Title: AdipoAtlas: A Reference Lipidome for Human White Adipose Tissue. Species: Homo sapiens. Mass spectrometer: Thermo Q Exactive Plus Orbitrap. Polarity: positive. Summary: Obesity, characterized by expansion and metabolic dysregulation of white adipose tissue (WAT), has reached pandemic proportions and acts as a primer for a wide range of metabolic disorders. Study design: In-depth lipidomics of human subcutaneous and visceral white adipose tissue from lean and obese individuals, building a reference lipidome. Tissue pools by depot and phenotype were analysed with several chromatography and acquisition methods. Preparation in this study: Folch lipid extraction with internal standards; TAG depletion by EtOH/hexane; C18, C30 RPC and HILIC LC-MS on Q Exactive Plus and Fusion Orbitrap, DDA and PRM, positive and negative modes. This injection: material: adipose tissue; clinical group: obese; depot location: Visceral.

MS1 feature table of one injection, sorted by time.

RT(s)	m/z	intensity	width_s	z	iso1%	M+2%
319	217.120	1.0e6	8	-	-	-
319	180.895	9.5e5	3	-	-	-
320	175.098	1.4e6	8	-	-	-
320	200.093	6.5e5	4	1	15	-
320	173.082	5.4e5	2	-	-	-
322	427.390	7.3e5	3	1	29	-
324	161.082	2.4e6	9	-	-	-
324	223.064	6.5e5	7	-	-	-
324	173.082	5.7e5	4	-	-	-
325	165.051	1.9e6	2	-	-	-
325	199.999	1.7e6	2	-	-	-
325	200.005	1.1e6	2	-	-	-
325	370.201	8.5e5	2	-	-	-
325	465.286	7.4e5	2	-	-	-
327	159.970	3.6e6	6	-	-	-
327	165.051	2.9e6	4	1	12	15
327	199.999	2.7e6	4	-	-	-
327	183.062	2.0e6	6	1	13	13
327	466.330	1.9e6	3	1	25	-
327	192.124	1.9e6	4	1	10	-
327	200.005	1.7e6	6	-	-	-
327	158.973	1.5e6	6	-	-	-
327	167.129	1.5e6	4	-	-	-
327	176.093	1.0e6	4	-	-	-
327	169.108	9.8e5	4	-	-	-
327	194.140	9.1e5	4	1	10	-
327	741.479	8.8e5	4	2	91	-
327	193.986	8.7e5	6	-	-	-
327	465.286	8.4e5	3	2	51	-
327	180.124	8.3e5	4	-	-	-
327	179.129	8.1e5	4	-	-	-
327	719.466	7.9e5	2	2	81	-
327	206.140	7.9e5	4	-	-	-
327	217.120	7.7e5	4	-	-	-
327	155.129	7.2e5	4	-	-	-
327	152.118	7.1e5	3	-	-	-
327	235.012	6.7e5	4	-	-	-
327	217.050	6.3e5	6	-	-	-
327	231.135	5.9e5	4	-	-	-
327	208.119	5.8e5	4	-	-	-
327	370.202	5.6e5	2	1	35	-
327	219.135	5.5e5	6	-	-	-
327	170.129	5.4e5	4	-	-	-
327	184.145	5.3e5	4	-	-	-
327	161.968	5.1e5	6	-	-	-
327	183.124	4.9e5	3	-	-	-
328	689.559	1.0e6	4	1	40	-
328	222.005	8.1e5	6	-	-	-
328	222.055	6.9e5	3	-	-	-
328	297.991	5.1e5	3	-	-	-
329	247.144	8.1e5	4	-	-	-
331	211.012	3.5e6	6	-	-	-
331	175.985	2.1e6	6	-	-	-
331	464.314	1.8e6	2	-	-	-
331	438.298	1.8e6	2	-	-	-
331	399.358	1.6e6	2	1	23	-
331	502.293	1.2e6	2	-	-	-
331	176.023	9.0e5	6	-	-	-
331	222.005	8.9e5	3	-	-	-
331	177.981	8.8e5	6	-	-	-
331	201.072	6.8e5	6	-	-	-
331	741.981	6.6e5	3	-	-	-
331	203.996	5.6e5	6	-	-	-
332	216.086	2.2e6	3	-	-	-
333	189.114	8.9e5	6	-	-	-
333	200.093	7.0e5	6	-	-	-
333	173.082	6.1e5	6	-	-	-
333	223.064	5.7e5	6	-	-	-
333	187.098	5.3e5	5	-	-	-
334	502.293	7.7e5	3	1	38	-
335	438.298	3.4e6	2	1	23	-
335	177.114	1.5e6	7	-	-	-
335	167.093	1.4e6	7	-	-	-
335	176.093	1.1e6	12	1	10	21
335	169.108	1.1e6	3	-	-	-
335	741.479	1.0e6	2	2	75	-
335	204.125	1.0e6	6	-	-	-
335	464.314	9.4e5	3	1	30	-
335	303.105	8.9e5	3	-	-	-
335	466.329	7.8e5	3	1	28	-
335	763.492	7.5e5	3	2	71	-
335	298.150	7.4e5	3	-	-	-
335	166.098	7.4e5	8	-	-	-
335	231.135	7.0e5	3	-	-	-
335	201.017	6.4e5	4	-	-	-
335	183.088	5.9e5	13	-	-	-
335	233.151	5.5e5	3	-	-	-
335	206.104	5.3e5	8	-	-	-
335	150.103	5.2e5	7	-	-	-
335	155.093	5.1e5	13	-	-	-
335	588.410	5.1e5	5	-	-	-
335	190.109	1.6e6	7	-	-	-
335	202.109	1.2e6	6	-	-	-
335	193.109	5.3e5	6	-	-	-
336	161.082	2.7e6	6	1	10	-
336	165.077	2.3e6	6	-	-	-
336	179.093	2.0e6	6	-	-	-
336	175.098	1.7e6	6	1	10	7
336	152.082	1.4e6	8	1	7	-
336	177.077	7.7e5	5	-	-	-
336	160.087	5.2e5	8	-	-	-
337	211.012	3.3e6	3	1	5	-
337	183.062	1.7e6	11	1	14	15
337	158.973	1.5e6	10	-	-	-
337	158.154	1.4e6	7	1	10	-
337	202.994	1.2e6	10	-	-	-
337	193.986	9.2e5	13	-	-	-
337	201.072	7.5e5	10	-	-	-
337	487.353	7.4e5	3	-	-	-
337	184.145	6.4e5	10	-	-	-
337	170.129	5.5e5	8	-	-	-
337	203.996	5.2e5	19	-	-	-
337	161.968	5.2e5	7	-	-	-
337	439.301	5.0e5	3	-	-	-
340	371.327	3.8e6	5	1	19	-
340	211.012	3.1e6	5	-	-	-
340	180.978	1.3e6	7	-	-	-
340	393.309	7.3e5	3	-	-	-
340	161.082	6.3e5	2	-	-	-
340	218.949	6.1e5	6	-	-	-
341	175.985	2.4e6	7	-	-	-
341	176.023	1.1e6	6	-	-	-
341	177.981	9.7e5	7	-	-	-
342	167.129	1.6e6	8	-	-	-
342	179.129	8.7e5	11	-	-	-
342	206.140	8.4e5	5	1	11	-
342	165.051	2.9e6	10	1	7	14
342	165.114	2.7e6	12	-	-	-
342	199.999	2.7e6	8	1	3	-
342	186.995	2.1e6	3	-	-	-
342	192.124	2.0e6	13	1	9	-
342	178.109	1.9e6	13	-	-	-
342	268.998	1.7e6	7	-	-	-
342	741.479	1.5e6	3	2	53	-
342	222.005	1.2e6	2	-	-	-
342	222.055	1.1e6	2	-	-	-
342	202.975	1.1e6	6	-	-	-
342	194.140	1.0e6	5	1	8	-
342	763.492	9.6e5	3	2	90	-
342	180.124	8.3e5	8	-	-	-
342	155.129	8.0e5	5	-	-	-
342	152.118	7.4e5	12	-	-	-
342	445.288	7.4e5	7	2	43	-
342	217.120	7.3e5	5	-	-	-
342	194.054	7.1e5	4	-	-	-
342	235.012	6.4e5	7	-	-	-
342	196.052	6.3e5	4	-	-	-
342	219.135	6.0e5	8	-	-	-
342	208.119	5.8e5	5	-	-	-
342	526.293	5.6e5	3	1	25	-
342	478.293	5.5e5	7	1	33	-
342	297.991	5.3e5	8	-	-	-
342	229.120	4.9e5	4	-	-	-
343	502.293	2.6e6	5	1	32	3
343	152.101	1.6e6	7	-	-	-
343	164.093	6.8e5	12	-	-	-
343	487.299	6.3e5	9	2	47	-
343	474.291	5.4e5	9	2	43	-
343	202.180	5.0e5	5	-	-	-
343	161.082	2.5e6	4	-	-	-
343	175.098	1.6e6	4	-	-	-
343	152.082	1.3e6	4	-	-	-
343	202.109	9.5e5	4	-	-	-
343	177.077	7.4e5	4	-	-	-
343	173.082	6.5e5	4	1	17	-
343	200.093	5.5e5	4	-	-	-
343	162.103	5.0e5	4	-	-	-
343	166.109	5.0e5	6	-	-	-
344	167.093	1.5e6	5	-	-	-
345	211.012	2.8e6	5	-	-	-
345	150.104	2.0e6	5	1	13	-
345	231.116	1.8e6	3	-	-	-
345	217.050	8.9e5	3	-	-	-
346	162.969	5.2e5	3	-	-	-
347	165.077	2.2e6	2	-	-	-
347	200.093	5.7e5	2	-	-	-
347	224.128	3.0e6	5	1	12	-
347	175.098	1.5e6	5	1	14	-
347	167.093	1.4e6	11	1	10	-
347	152.082	1.2e6	2	1	10	-
347	154.098	1.2e6	11	-	-	-
347	763.994	8.4e5	4	-	-	-
348	216.085	2.7e6	30	-	-	-
349	487.353	3.2e6	4	1	27	-
349	480.309	2.1e6	4	1	26	-
349	482.324	1.8e6	4	1	26	-
349	753.613	7.6e5	2	1	34	-
349	445.288	7.2e5	4	2	52	-
349	365.278	1.6e6	3	1	26	-
349	478.293	8.9e5	4	-	-	-
350	161.082	2.8e6	5	-	-	-
350	223.064	6.0e5	3	-	-	-
350	160.087	5.2e5	9	-	-	-
351	165.077	2.0e6	5	-	-	-
351	214.085	6.0e5	2	-	-	-
352	199.039	3.1e6	2	-	-	-
352	487.390	2.7e6	2	1	31	-
352	211.012	2.7e6	2	-	-	-
352	165.051	2.2e6	2	-	-	-
352	187.058	1.8e6	2	-	-	-
